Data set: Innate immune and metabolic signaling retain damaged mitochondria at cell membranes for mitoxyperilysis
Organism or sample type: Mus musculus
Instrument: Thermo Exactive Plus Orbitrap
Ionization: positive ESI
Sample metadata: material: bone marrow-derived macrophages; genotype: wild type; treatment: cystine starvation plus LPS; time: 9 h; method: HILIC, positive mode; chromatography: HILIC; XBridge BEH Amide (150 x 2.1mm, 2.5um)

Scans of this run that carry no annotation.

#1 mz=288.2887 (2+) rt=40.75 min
51.4264	4
59.7145	4
60.4971	4
65.2765	4
65.8280	4
67.9771	5
68.8537	4
71.0858	4
72.7652	4
73.2543	5
74.1593	5
79.3953	5
91.6308	6
97.1012	4
99.8180	4
103.0753	5
104.0402	4
111.4090	4
115.4902	4
141.2451	5
162.4375	5
168.9529	5
170.8785	4
171.5297	5
171.9927	5
196.0901	5
222.8980	35
228.9125	6
229.8958	11
239.9121	5
240.9089	100
247.9062	23
264.9089	28
271.2625	27
277.1136	6
282.9191	28

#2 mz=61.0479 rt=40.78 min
61.0416	18
61.0479	100

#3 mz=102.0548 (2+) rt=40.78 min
56.0498	100
57.0701	7
58.0734	6
60.0446	10
74.0600	4
84.0443	29
84.0807	3
102.0549	22

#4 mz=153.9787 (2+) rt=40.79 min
68.9626	25
70.9418	6
76.9567	2
86.9730	9
88.9522	6
94.9674	6
109.9890	31
112.9521	2
127.9996	10
130.9629	68
135.9700	2
148.9735	100
153.9793	9
166.9840	3
171.9892	7

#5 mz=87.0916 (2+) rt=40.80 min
53.0389	1
58.0653	1
59.0494	4
59.0606	4
69.0335	1
70.0652	59
72.9371	2
87.0916	100
90.9476	4

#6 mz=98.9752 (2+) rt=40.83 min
56.9650	100
57.9350	2
71.0492	3
81.0699	1
87.0040	1
88.0042	1
98.9753	49
116.9858	42

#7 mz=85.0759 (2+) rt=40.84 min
53.9742	2
57.0701	6
58.0653	14
64.4491	2
67.0544	20
68.0495	36
68.7938	2
73.5780	2
73.7686	2
75.9085	2
85.0760	100
88.9644	3
97.9779	2

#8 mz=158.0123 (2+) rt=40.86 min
56.9650	2
57.9350	7
75.9452	5
93.9559	7
98.9753	38
116.9718	100
116.9858	33
126.9676	1
131.9953	8
134.9585	8
134.9964	21
152.9690	39
153.0069	2
170.9796	6
175.9850	4

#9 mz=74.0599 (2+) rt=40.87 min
56.0497	13
57.0337	32
74.0600	100

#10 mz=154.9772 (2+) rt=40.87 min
54.9378	1
55.0545	1
67.0543	8
69.9610	10
71.9402	3
81.0699	2
95.0854	2
109.0647	2
109.1012	5
110.9874	1
113.9505	3
130.9630	1
131.9613	71
148.9735	2
149.9718	100
154.9770	3
167.9823	7
172.9878	3

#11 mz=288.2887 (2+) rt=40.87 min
57.0702	5
60.5965	3
62.2042	4
62.2928	3
63.5565	4
69.0699	4
71.0855	5
76.2451	4
79.3614	3
82.7382	4
82.9087	4
87.3752	4
87.6774	4
91.4956	4
96.2089	4
98.5382	4
103.0753	4
130.6063	5
137.8878	5
139.7682	5
143.6810	5
144.8233	5
159.8802	4
175.1477	5
199.0497	5
222.8983	52
229.8958	25
240.9086	100
246.9088	9
247.9068	28
257.0641	5
264.9084	46
271.2631	24
280.4647	5
282.9192	35
291.2951	5

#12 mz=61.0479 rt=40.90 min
61.0416	17
61.0479	100

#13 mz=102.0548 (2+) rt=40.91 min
56.0498	100
57.0701	7
58.0735	6
60.0446	11
74.0600	4
74.0963	2
84.0444	29
84.0807	2
102.0549	20

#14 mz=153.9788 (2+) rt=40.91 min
68.9626	25
70.9418	6
76.9566	3
86.9730	14
88.9523	5
94.9673	7
109.9890	33
111.9681	1
112.9523	2
127.9995	10
130.9629	69
135.9701	3
148.9735	100
153.9796	12
166.9841	3
171.9893	7

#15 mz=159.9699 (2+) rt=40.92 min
59.9304	7
77.9407	4
95.9513	7
100.9566	4
116.9718	3
117.9795	2
118.9673	100
119.0189	4
133.9908	8
136.9541	10
137.0296	1
142.0349	8
150.9686	3
154.9646	40
172.9752	7
177.9806	4
178.0559	3

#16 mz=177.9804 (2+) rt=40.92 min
59.9304	6
77.9407	4
88.0215	8
95.9513	6
100.9565	1
115.9801	1
116.9719	2
118.9673	100
131.9749	1
133.9908	26
135.9701	66
136.9540	11
136.9779	8
153.9805	34
154.9646	46
159.9699	12
160.0052	2
160.0454	2
172.9753	5
177.9806	45
195.9911	4

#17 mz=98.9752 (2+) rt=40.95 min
56.9651	100
57.0450	1
57.9350	2
71.0492	3
74.9752	1
81.0698	2
88.0042	1
97.0095	1
98.9753	50
116.9858	44

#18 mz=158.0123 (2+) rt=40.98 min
56.9651	3
57.9350	7
75.9453	4
93.9559	7
98.9753	41
116.9718	100
116.9858	35
131.9954	9
134.9585	8
134.9964	21
152.9691	40
153.0068	2
170.9797	6
175.9850	4

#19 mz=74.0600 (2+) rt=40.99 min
56.0497	13
57.0337	34
74.0600	100

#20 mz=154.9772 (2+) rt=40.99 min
55.0545	2
67.0543	10
69.9610	10
71.9402	2
81.0698	1
95.0855	2
109.0649	1
109.1011	6
110.9875	2
113.9506	3
130.9628	1
131.9613	72
137.0962	1
149.9719	100
154.9771	2
167.9824	6
172.9875	3

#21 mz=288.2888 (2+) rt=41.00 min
55.4569	5
57.0702	6
57.3520	4
58.6802	4
61.1842	4
63.5659	5
65.9340	6
69.0699	7
69.1306	5
70.4951	5
83.6549	5
97.6587	5
103.5909	6
103.8271	5
106.5414	5
132.2176	7
155.2038	6
197.8631	6
201.3425	5
214.3512	6
222.8982	52
229.8956	21
240.9088	100
246.9087	8
247.9067	34
264.9089	50
269.4450	7
271.2628	42
282.9193	33

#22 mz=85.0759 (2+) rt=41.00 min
54.5342	2
56.0930	2
57.0336	2
57.0702	3
58.0653	11
67.0543	13
68.0496	36
69.5045	2
69.5248	2
73.5071	2
73.8273	2
85.0760	100
86.9283	2
95.7882	2
97.0720	2
102.2963	2

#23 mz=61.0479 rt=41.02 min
61.0416	17
61.0479	100

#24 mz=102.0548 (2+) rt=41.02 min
56.0498	100
57.0701	7
58.0654	2
58.0735	6
60.0446	10
74.0600	3
74.0963	2
84.0443	28
84.0808	2
102.0549	19

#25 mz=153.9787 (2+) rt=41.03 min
68.9626	23
70.9418	6
76.9567	1
86.9730	10
88.9522	5
94.9674	6
109.9889	28
112.9522	2
127.9996	10
130.9629	69
135.9701	2
148.9735	100
153.9796	9
166.9840	3
171.9893	7

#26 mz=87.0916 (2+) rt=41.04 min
53.0389	1
58.0653	1
59.0494	4
59.0606	3
69.0336	1
70.0652	56
72.9371	3
87.0916	100
90.9476	3

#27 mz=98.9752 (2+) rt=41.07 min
56.9650	100
57.9350	1
71.0492	3
74.9753	1
81.0698	1
88.0041	2
97.0095	1
98.9753	51
116.9858	47

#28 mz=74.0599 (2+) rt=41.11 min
56.0497	14
57.0338	30
74.0600	100

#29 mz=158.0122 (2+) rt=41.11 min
56.9650	2
57.9350	7
75.9452	4
93.9558	7
98.9752	39
116.9718	100
116.9857	34
126.9674	1
131.9953	8
134.9584	11
134.9964	18
152.9690	38
153.0070	2
170.9796	6
175.9851	4

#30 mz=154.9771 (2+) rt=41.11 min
55.0545	1
67.0543	8
69.9610	10
71.9401	2
81.0698	3
95.0854	1
109.0647	2
109.1011	6
110.9874	2
113.9505	3
130.9629	1
131.9613	73
149.9719	100
154.9771	3
167.9825	7
172.9876	3
